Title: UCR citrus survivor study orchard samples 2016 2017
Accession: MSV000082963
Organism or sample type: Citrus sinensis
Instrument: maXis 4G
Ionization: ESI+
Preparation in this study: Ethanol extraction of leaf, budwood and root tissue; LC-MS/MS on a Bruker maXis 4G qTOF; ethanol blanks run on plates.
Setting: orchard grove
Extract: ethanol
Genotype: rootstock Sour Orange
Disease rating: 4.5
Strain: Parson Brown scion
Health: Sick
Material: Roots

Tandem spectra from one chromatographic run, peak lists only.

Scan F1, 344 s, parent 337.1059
(337.1089,100); (325.0958,10); (335.1294,9); (316.0763,7); (303.0572,6); (307.0924,6); (185.0246,6); (281.1053,6); (318.1111,5); (335.2206,5); (116.9851,5); (298.3716,5); (148.9348,5); (299.1031,5); (121.0631,4); (230.0929,4); (309.9028,4); (326.1040,4); (159.0822,4); (195.1196,4); (239.0853,4); (215.0994,4); (315.1107,4); (316.1044,4); (186.0680,4); (157.0102,3); (173.0527,3); (219.1620,3)

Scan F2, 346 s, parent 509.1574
(281.0792,100); (251.0685,26); (299.0912,18); (282.0828,14); (269.0769,7); (300.0833,6); (506.1531,3); (252.0699,3); (322.1099,3)

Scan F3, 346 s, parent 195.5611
(161.0365,100); (170.0428,93); (179.0465,81); (193.0574,52); (182.0515,27); (152.0304,20); (184.0492,16); (191.0614,15); (184.0117,9); (174.9734,9); (128.0667,6); (183.0793,6); (150.0279,6); (175.0113,6); (105.0200,6); (170.0152,6); (191.0393,6); (161.2023,6); (135.0439,5); (156.0430,5); (174.0321,5); (105.0346,5); (185.0907,5); (129.0668,5); (152.0996,5); (167.0498,5); (158.0233,4); (159.0345,4)

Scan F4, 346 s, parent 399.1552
(134.0602,100); (399.1609,64); (386.1126,25); (281.0792,18); (152.0683,18); (303.0557,17); (135.0657,14); (290.0801,13); (266.0505,13); (275.0774,10); (259.0921,9); (234.1181,9); (272.0676,9); (164.0706,8); (185.0581,8); (386.0777,8); (395.1251,7); (159.0772,7); (267.0748,7); (287.0703,7); (349.0516,7); (131.0425,6); (361.2381,6); (229.0441,6); (349.1469,6); (260.0992,5); (261.0608,5); (184.0806,5)

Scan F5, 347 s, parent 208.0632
(185.0470,100); (208.0624,85); (194.0529,78); (143.9941,23); (98.8619,20); (144.0156,16); (125.9834,14); (84.9586,14); (168.0566,12); (191.1845,12); (199.0559,12); (141.0687,12); (165.0163,12); (168.9608,11); (116.0020,10); (167.0325,10); (196.0368,9); (113.9629,9); (170.0268,9); (114.9700,9); (164.0138,8); (182.0759,8); (130.0358,8); (131.0840,8); (162.0045,8); (185.1936,8); (197.2475,8); (184.9682,7)

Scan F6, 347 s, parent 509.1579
(281.0786,100); (299.0866,32); (251.0688,28); (269.0802,12); (282.0803,11); (401.1146,10); (506.6505,5); (252.0709,4); (259.0911,4); (303.0540,3); (506.1427,3); (386.1078,3); (300.0923,3); (185.0602,3); (305.0886,2); (410.1272,2)

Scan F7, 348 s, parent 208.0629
(185.0475,100); (194.0491,54); (208.0653,24); (176.0400,22); (170.0219,18); (199.0562,16); (200.0520,14); (84.9608,12); (206.0513,8); (179.0571,7); (121.0992,7); (204.0598,7); (161.0168,7); (184.0482,7); (204.1047,7); (183.0471,6); (187.0740,6); (143.9960,6); (197.0421,6); (206.2435,6); (180.0225,6); (84.9452,5); (184.9718,5); (102.9664,5); (150.0124,5); (156.9772,5); (125.9857,5)

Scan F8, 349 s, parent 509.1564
(281.0771,100); (299.0884,44); (251.0679,34); (249.1091,20); (282.0841,16); (269.0792,9); (300.0935,5); (250.1141,5); (252.0646,4); (283.0813,4); (270.0858,4); (322.1013,4); (249.0730,4); (281.0174,3); (259.0952,3); (410.1261,3); (402.0863,2); (211.0795,2); (333.0758,2); (398.3628,2); (251.0145,2); (321.0662,2); (441.2151,2); (507.1845,2)

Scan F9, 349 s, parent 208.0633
(194.0528,100); (185.0450,66); (176.0454,52); (188.0540,43); (185.0233,41); (131.0824,30); (112.0664,28); (141.0947,27); (195.0461,26); (185.1934,25); (162.0076,24); (176.9847,23); (193.0793,23); (160.0378,18); (163.0028,18); (130.9566,17); (153.0263,17); (88.0956,15); (105.0266,15); (125.9831,14); (102.9709,12); (200.0532,11)

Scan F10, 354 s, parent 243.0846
(175.0389,100); (227.0694,68); (189.0552,40); (217.0864,31); (199.0781,30); (113.9641,22); (131.0482,22); (171.0785,15); (215.0709,15); (116.0011,14); (176.0361,14); (159.0432,11); (131.9727,11); (203.0733,10); (97.9894,10); (154.9876,10); (149.9842,9); (241.0798,7); (127.0490,7); (209.1079,7); (237.0144,7); (128.0649,7); (186.0741,6); (236.0838,6); (85.0624,6); (140.0004,6); (164.0970,6); (213.0758,6)

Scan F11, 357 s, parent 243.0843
(189.0558,100); (175.0362,86); (227.0726,60); (97.9901,45); (189.0169,37); (171.0789,32); (187.0401,22); (225.0963,21); (161.0233,19); (203.0354,19); (123.1166,19); (233.7712,19); (238.9580,17); (131.0417,15); (220.0632,15); (240.0728,15); (227.2034,14); (229.0784,14); (115.9969,13); (131.9734,13); (158.9850,13); (164.0389,13); (109.1029,13); (196.0509,13); (232.0775,13); (237.8015,13); (179.0002,12); (183.0787,12)

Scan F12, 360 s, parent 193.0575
(170.0436,100); (161.0373,40); (193.0571,32); (177.0473,15); (85.9861,14); (133.0363,14); (115.0524,11); (170.0130,11); (179.0413,11); (158.0235,9); (167.0708,8); (135.0421,8); (152.0335,8); (164.1575,8); (170.9779,8); (190.9863,7); (116.9712,7); (134.9765,6); (171.8212,6); (153.0647,5)

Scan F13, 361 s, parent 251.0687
(251.0714,100); (201.9496,16); (195.0505,15); (219.1744,12); (113.0650,11); (128.0610,9); (179.0501,9); (184.0949,8); (249.1820,8); (141.0267,8); (158.9281,8); (145.0602,6); (170.9542,6); (234.9529,6)

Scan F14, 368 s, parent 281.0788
(281.0790,100); (280.9421,1)

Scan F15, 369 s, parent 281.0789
(281.0787,100); (281.2103,1); (281.2907,1)

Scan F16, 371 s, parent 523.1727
(265.0842,100); (281.0763,19); (266.0869,15); (299.0888,8); (259.0963,4); (416.1193,4); (283.0899,3); (521.1545,3); (296.0814,3); (287.0771,3); (333.0659,2); (282.0817,2); (305.0856,2); (401.1253,2); (410.1272,2)

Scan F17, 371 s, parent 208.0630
(176.0413,100); (185.0470,49); (167.0356,30); (208.0627,29); (194.0501,19); (177.0469,15); (184.9696,10); (158.0275,9); (185.0256,9); (142.0433,7); (162.0042,6); (161.0150,6); (198.9504,6); (149.0376,6); (200.0490,6); (176.9804,6); (84.9596,5); (143.9938,5); (156.9701,5); (197.0479,5); (121.0267,5); (125.0028,5); (171.0490,5); (173.0723,5); (125.0802,5); (128.0592,4); (167.1971,4); (171.0289,4)

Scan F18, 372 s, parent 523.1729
(265.0836,100); (281.0803,17); (266.0865,16); (299.0859,4); (521.1592,4); (282.0804,3); (401.1177,3); (416.1222,2); (296.0807,2)

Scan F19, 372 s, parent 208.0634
(176.0403,100); (185.0452,55); (194.0511,29); (197.0620,23); (125.9831,19); (161.0154,13); (199.0674,13); (128.0642,10); (158.0325,10); (125.0004,10); (156.9723,10); (205.0559,10); (182.0701,9); (149.1317,8); (170.0759,8); (162.0012,7); (143.9960,7); (181.0630,6); (175.0718,4); (176.0942,3)

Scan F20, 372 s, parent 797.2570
(281.0784,100); (539.1639,36); (299.0897,27); (282.0813,15); (540.1712,10); (300.0933,5); (283.0859,3); (536.1595,3); (301.0975,2)

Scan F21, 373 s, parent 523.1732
(265.0830,100); (281.0796,18); (266.0871,15); (523.1719,6); (299.0882,5); (265.0350,5); (521.1612,5); (282.0814,4); (279.0647,3); (267.0918,3); (507.4996,2)

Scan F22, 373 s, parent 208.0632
(176.0413,100); (185.0481,73); (194.0526,48); (167.0402,38); (184.9689,13); (84.9578,13); (144.0264,12); (143.9965,11); (170.0191,11); (194.9090,10); (156.0240,10); (197.0932,10); (138.9608,9); (163.0423,9); (199.0860,9); (145.0336,8); (153.0253,8); (162.0057,7); (169.0626,7); (119.0005,7); (202.9797,7); (89.9606,6); (187.8302,5); (200.0457,5); (177.0542,4); (185.2035,3)

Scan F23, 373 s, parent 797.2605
(281.0788,100); (539.1680,30); (299.0901,26); (282.0825,21); (540.1708,8); (281.0269,5); (297.1094,4); (260.1015,3); (281.2842,3); (322.1099,2)

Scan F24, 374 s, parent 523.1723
(265.0842,100); (523.1712,91); (281.0820,21); (279.0638,20); (266.0865,17); (521.1635,15); (297.1119,14); (299.0952,11); (278.0888,8); (521.6486,5); (282.0894,4); (243.1038,4); (409.0995,4); (225.0545,4); (267.0887,3); (279.1055,3); (281.0483,3); (335.2665,3); (280.0665,3); (407.1252,3); (464.1432,3); (498.4937,3); (504.2139,2); (507.5009,2); (239.0410,2); (268.0661,2); (506.1779,2); (491.6535,2)

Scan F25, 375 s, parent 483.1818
(229.0854,100); (281.1172,89); (483.1791,79); (189.0537,60); (259.1031,46); (203.0714,29); (159.0418,24); (187.0404,24); (282.1254,24); (260.1041,20); (131.0499,19); (230.0846,15); (481.2214,15); (251.0721,14); (175.0343,14); (273.0788,14); (255.0950,13); (173.0660,12); (307.1353,12); (282.0810,11); (268.1311,11); (208.0831,11); (243.1041,11); (441.1364,10); (195.0787,9); (435.4218,8); (191.0755,8); (197.0939,8)

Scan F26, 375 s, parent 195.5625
(161.0354,100); (179.0489,84); (170.0416,69); (193.0561,68); (174.9741,18); (173.0484,18); (135.0430,14); (152.0327,14); (184.0514,10); (175.0525,8); (124.0430,8); (187.0602,8); (155.1033,7); (169.1105,7); (176.9466,7); (182.0432,7); (142.0275,7); (173.0096,7); (153.0259,6); (143.0286,6); (147.0405,5); (189.9892,5); (128.0621,5); (136.0879,5); (110.0049,5); (151.0757,5); (152.0812,5); (172.0886,5)

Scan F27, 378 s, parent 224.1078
(224.1103,100); (178.0579,98); (105.0322,96); (169.0539,83); (187.0621,49); (192.0715,22); (200.0054,16); (187.0352,14); (195.0560,13); (180.7780,13); (182.1241,13); (106.0340,12); (160.0444,12); (179.0531,12); (159.9722,11); (201.0928,11); (144.0002,10); (166.0740,10); (191.0407,10); (194.9963,10); (222.0778,10); (135.1265,9); (177.0530,9); (113.9657,9); (153.0375,9); (158.9686,9); (111.1180,8); (181.9791,8)

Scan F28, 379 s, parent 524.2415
(280.1316,100); (267.0999,35); (281.1339,18); (281.0780,7); (268.1027,5); (402.1573,4); (299.0900,2)

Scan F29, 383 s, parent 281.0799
(281.0811,100); (257.0484,16); (272.0993,11); (200.2131,10); (149.0947,9); (262.0948,9); (257.0792,9); (237.1510,8); (229.0871,8); (167.0851,8); (278.0710,7); (193.9539,7); (210.0988,7); (240.0702,7); (251.0713,7); (279.1513,7); (240.0929,6); (259.1047,6); (279.1977,6); (234.1161,5); (268.0594,4); (225.0683,3)

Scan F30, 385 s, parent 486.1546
(245.0804,100); (203.0699,63); (273.0631,37); (486.1553,34); (175.0378,13); (272.0538,13); (259.0956,8); (244.0629,7); (217.0872,6); (483.1800,6); (203.0384,6); (246.0838,6); (187.0371,5); (274.0675,5); (230.0502,5); (191.0330,4); (370.1190,4); (484.1817,3); (204.0735,3); (260.0985,2); (229.0525,2); (188.0453,2)

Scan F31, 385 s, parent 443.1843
(199.1130,100); (200.1155,19); (203.0710,19); (184.0887,18); (175.0399,17); (158.0705,12); (165.0685,12); (245.0834,8); (129.0673,8); (250.9453,7); (187.0394,7); (204.0690,6); (157.0605,6); (213.0541,6); (171.1154,5); (185.0937,5); (171.0768,5); (302.0527,5); (260.0479,5); (198.0996,5); (189.0541,5); (229.0940,5); (332.1641,5); (348.8517,5); (181.0684,4); (330.1008,4); (430.0961,4); (245.0598,4)

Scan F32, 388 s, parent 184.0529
(170.0423,100); (161.0349,36); (159.9686,30); (169.0527,19); (179.0492,17); (182.0493,17); (141.9562,13); (125.0128,12); (133.9786,10); (181.9787,10); (133.0482,10); (174.0156,9); (178.0560,9); (134.0160,8); (162.0452,8); (142.9810,8); (152.0309,8); (97.9690,7); (172.9634,6); (176.9727,6); (162.0254,4); (125.0338,4); (128.0318,4); (145.1124,3)

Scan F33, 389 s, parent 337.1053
(337.1064,100); (229.0848,12); (315.1335,12); (313.9612,10); (328.2388,9); (309.0334,8); (312.8904,8); (242.0533,7); (94.9826,7); (229.0471,6); (195.0537,6); (335.2086,6); (131.0513,6); (280.0997,6); (95.0867,6); (257.0674,6); (276.9557,6); (278.0575,6); (301.0999,6); (317.0701,6); (315.9286,5); (171.0710,5); (266.9512,5); (315.1036,5); (189.0556,5); (257.1262,5); (109.1022,5); (191.1863,5)

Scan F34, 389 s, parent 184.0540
(170.0421,100); (161.0364,96); (184.0574,30); (182.0545,23); (179.0458,22); (113.9630,19); (178.0587,17); (172.9680,17); (174.9713,17); (152.1224,12); (169.0466,11); (113.9503,11); (153.0723,11); (123.0429,10); (153.0293,10); (158.0700,10); (154.0824,9); (106.0413,9); (143.9960,8); (155.9778,8); (141.9545,8); (144.9940,8); (159.9739,8); (179.0189,8); (161.1261,5); (163.8265,5); (174.1664,5)

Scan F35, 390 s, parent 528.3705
(528.3679,100); (267.0936,20); (526.1771,9); (510.1126,9); (265.0786,8); (129.0662,7); (272.0551,7); (507.1393,6); (187.0712,6); (287.0842,6); (482.1377,6); (511.1282,5); (386.1270,5); (439.1214,5); (269.1090,5); (282.0432,5); (266.0938,5); (506.6558,5); (321.1898,5); (415.1562,5); (525.1440,5); (288.0930,5); (404.1438,5); (506.9774,5); (107.0791,5); (244.1363,5); (318.0596,5); (524.4066,5)

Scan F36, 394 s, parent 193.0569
(170.0410,100); (161.0358,48); (173.0446,22); (175.2072,21); (133.0469,17); (152.0280,16); (179.0480,15); (181.9839,14); (158.1023,13); (193.0561,12); (115.0549,11); (165.0414,11); (184.0580,10); (98.9864,8); (184.0442,8); (123.9689,6); (131.0470,6); (163.0096,6)

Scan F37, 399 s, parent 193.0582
(178.0584,100); (187.0607,52); (190.0649,35); (170.0403,18); (169.0567,17); (161.0322,16); (193.0603,14); (181.0570,9); (184.0774,8); (142.8835,7); (189.0607,7); (141.0217,6); (147.0437,6); (151.0369,6); (148.0514,5); (152.1047,5); (179.0475,5); (135.0328,5); (141.0708,5); (178.2184,5); (184.1020,5)

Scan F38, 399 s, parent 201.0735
(178.0579,100); (187.0626,76); (201.0728,37); (169.0545,28); (176.9805,16); (179.0584,10); (190.0718,9); (178.2101,8); (155.9560,7); (157.0659,7); (181.0717,7); (149.0189,7); (156.0368,7); (148.0550,6); (137.0162,6); (158.9691,6); (187.0397,6); (191.0504,6); (186.0632,5); (150.0277,5); (160.0462,5); (168.0605,5); (194.9997,5); (133.0677,5); (178.2293,5); (185.0611,5); (189.9925,5); (131.0473,4)

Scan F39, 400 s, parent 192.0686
(178.0571,100); (187.0626,93); (190.0663,37); (169.0512,32); (149.0372,13); (159.0453,12); (192.0694,8); (150.0321,8); (157.0585,7); (153.8191,6); (187.0344,6); (143.0185,6); (189.0367,6); (183.0821,6); (188.9983,6); (173.0328,5); (180.7908,5); (135.0441,5); (178.2153,5); (169.2191,5); (133.0777,5); (168.0905,5); (148.0321,4); (156.0646,4); (171.0493,4)

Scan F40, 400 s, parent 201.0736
(178.0581,100); (201.0743,47); (187.0636,43); (177.0512,14); (192.0733,12); (169.0526,8); (173.0995,7); (190.0678,6); (128.9524,6); (149.0339,5); (199.0684,5); (173.0095,5); (181.0684,4); (186.0944,4); (128.0581,4); (86.9509,4); (122.0205,4); (160.0456,4); (93.0662,3); (176.9731,3); (194.9724,3); (161.0621,3); (172.0849,3); (159.0421,3); (155.0613,3)

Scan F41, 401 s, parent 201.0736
(178.0578,100); (187.0623,49); (169.0544,28); (201.0719,25); (190.0685,18); (158.9744,9); (176.9814,9); (177.9948,7); (139.0410,7); (153.0680,6); (192.0425,6); (197.0656,6); (166.0693,6); (195.0524,5); (181.9824,5); (186.0580,5); (113.0171,5); (160.9672,5); (174.0610,5); (156.9714,5); (133.1039,5); (165.0723,5); (149.0329,4); (194.9865,4); (128.9510,4); (143.0820,4); (160.0539,4); (172.0521,4)

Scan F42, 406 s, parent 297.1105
(297.1107,100); (264.0739,10); (273.0861,6); (283.0892,4); (147.0420,4); (255.0723,4); (175.0384,3); (274.2898,3); (265.0739,3); (288.0853,3); (274.0927,3); (211.0742,3); (121.1024,2); (171.0117,2); (177.0169,2); (266.2733,2); (282.0457,2); (215.0522,2); (229.0943,2); (135.1193,2); (167.0897,2); (198.0674,2); (254.9668,2); (259.0498,2); (285.0400,2); (165.0731,2); (221.0271,2); (270.9316,2)

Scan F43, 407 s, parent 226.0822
(175.0410,100); (187.0744,62); (203.0618,33); (213.0527,31); (147.0408,29); (214.0619,29); (184.0453,24); (174.1353,22); (181.9553,21); (173.0624,20); (212.0782,20); (185.0599,17); (115.0487,17); (187.0393,16); (208.9813,15); (170.0434,14); (159.0436,13); (180.0174,13); (212.1484,13); (215.0885,13); (184.9745,12); (131.0074,11); (168.0466,11); (173.1004,11); (133.1022,11); (145.0993,11); (153.0746,11); (131.0499,10)

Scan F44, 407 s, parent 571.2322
(297.1104,100); (298.1150,42); (313.1437,38); (345.2449,27); (329.1369,23); (259.0978,18); (273.0860,16); (314.1465,16); (287.1310,15); (274.0784,13); (343.1889,12); (227.1866,10); (295.1451,10); (330.1361,9); (425.9330,9); (471.8038,9); (526.7733,9); (363.0708,9); (414.8623,9); (547.1116,9); (568.2372,9); (203.0348,9); (379.0649,9); (418.7686,9); (476.9517,9); (350.1306,8); (467.1693,8); (287.0973,8)

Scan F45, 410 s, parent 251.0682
(251.0707,100); (200.0719,17); (203.0857,16); (83.0529,14); (209.9480,14); (170.9684,13); (209.0949,12); (249.1276,12); (230.0075,12); (85.0640,10); (91.0529,10); (154.0176,10); (159.0296,10); (135.1109,9); (223.2061,9); (234.1769,8); (116.0514,8); (237.0780,8); (151.9754,7); (155.0175,7); (191.0291,7); (234.9175,7); (122.1059,7); (228.9455,7); (218.9537,5)

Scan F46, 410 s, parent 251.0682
(251.0680,100); (249.1968,15); (219.0126,14); (230.1000,14); (105.0327,14); (195.0568,11); (200.0614,11); (247.0028,10); (194.0317,10); (237.0757,10); (209.0818,9); (124.1221,9); (165.0966,9); (232.1136,8); (214.9129,8); (232.9369,8); (95.0851,7); (121.1014,7); (237.9290,6); (205.9296,5); (234.1795,5)

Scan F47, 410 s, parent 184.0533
(170.0421,100); (179.0475,37); (161.0353,35); (173.0469,20); (159.9685,15); (181.0156,12); (164.8117,11); (178.0585,11); (141.9643,10); (118.0707,10); (165.0676,10); (134.0233,9); (182.0531,9); (146.0297,8); (158.0373,8); (184.0512,8); (115.0533,7); (129.0478,7); (160.9672,7); (160.0450,6); (169.0539,6); (167.0840,5); (128.0583,5)

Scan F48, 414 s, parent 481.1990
(251.0669,100); (481.1986,94); (269.0810,26); (252.0720,15); (478.2869,14); (479.2897,10); (265.0874,7); (369.1051,7); (337.2807,6); (384.7907,5); (266.0930,5); (270.0819,5); (159.1214,5); (253.0713,5); (201.1299,4); (292.0957,4); (178.1492,4); (303.0603,4); (378.1069,4); (387.8853,4); (163.0559,4); (243.1114,3); (264.0717,3); (345.2368,3); (467.1103,3); (479.0950,3); (435.0868,3); (478.6845,3)

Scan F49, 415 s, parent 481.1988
(481.1958,100); (251.0683,73); (478.2943,37); (269.0800,33); (265.0850,25); (252.0736,18); (337.2723,15); (264.0708,13); (270.0828,11); (479.2985,9); (338.2701,9); (369.1058,9); (338.3017,8); (252.0416,7); (229.0847,7); (266.0856,7); (460.2741,7); (301.9762,6); (479.1496,6); (265.0360,6); (433.0622,6); (271.0896,5); (149.1032,5); (292.0862,5); (351.8624,5); (185.1043,5); (279.1184,5); (293.0873,5)

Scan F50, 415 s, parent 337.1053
(337.1066,100); (315.1957,21); (259.0915,14); (307.3000,14); (335.1245,12); (229.0462,11); (294.9080,10); (159.0345,9); (280.0631,9); (294.1186,9); (325.1736,9); (226.0722,9); (230.0927,9); (170.0396,8); (163.0803,8); (318.1196,8); (189.0554,8); (243.0731,8); (315.1101,7); (157.1007,7); (229.0788,7); (175.0337,6); (226.1191,6); (304.1859,6); (195.0618,6); (299.0817,6); (308.9227,5); (335.2265,5)

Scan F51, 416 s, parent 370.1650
(134.0585,100); (370.1705,57); (218.1187,47); (161.0944,18); (135.0617,13); (152.0697,13); (119.0502,12); (328.1646,10); (153.0825,9); (264.0680,8); (136.0668,8); (189.0742,8); (162.1066,7); (227.8481,7); (242.0794,7); (133.0688,6); (339.1977,6); (129.0053,6); (132.0430,6); (265.0649,6); (274.0703,6); (345.1027,6); (147.1163,6); (159.0384,6); (173.1006,6); (236.0733,6); (236.8687,6); (352.9955,5)
